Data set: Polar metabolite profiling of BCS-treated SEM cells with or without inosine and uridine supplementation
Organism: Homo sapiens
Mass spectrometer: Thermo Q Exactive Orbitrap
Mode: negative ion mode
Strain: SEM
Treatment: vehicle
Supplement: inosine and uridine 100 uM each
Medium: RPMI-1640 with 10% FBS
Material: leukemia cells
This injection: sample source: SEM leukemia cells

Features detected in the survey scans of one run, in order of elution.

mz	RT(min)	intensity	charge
222.159	0.12	2.3e4	-
185.004	0.12	2.2e4	-
364.359	0.14	2.9e4	-
233.191	0.14	2.8e4	-
365.975	0.14	2.4e4	-
239.060	0.14	2.1e4	-
403.264	0.16	2.1e4	-
199.008	0.18	2.0e4	-
120.047	0.18	2.0e4	-
213.150	0.18	2.0e4	-
125.902	0.20	3.6e4	-
170.029	0.20	3.3e4	-
295.885	0.20	2.9e4	-
295.207	0.20	2.4e4	-
108.023	0.20	2.0e4	-
94.977	0.22	3.1e4	-
147.021	0.22	2.7e4	-
249.977	0.22	2.6e4	-
95.025	0.22	2.5e4	-
273.019	0.24	2.5e4	-
346.872	0.24	2.4e4	-
173.046	0.24	2.4e4	-
210.973	0.24	2.3e4	-
297.883	0.24	2.2e4	-
134.975	0.24	2.0e4	-
163.114	0.26	4.1e5	1
269.101	0.26	3.5e4	-
189.005	0.26	2.2e4	-
244.906	0.26	2.1e4	-
132.931	0.28	2.8e4	-
149.098	0.28	2.7e4	-
167.059	0.28	2.5e4	-
73.017	0.30	2.5e4	-
169.015	0.30	2.2e4	-
694.960	0.30	2.1e4	-
197.997	0.30	1.9e4	-
127.899	0.30	1.9e4	-
822.584	0.30	1.9e4	-
112.989	0.32	1.0e5	-
398.959	0.32	2.7e4	-
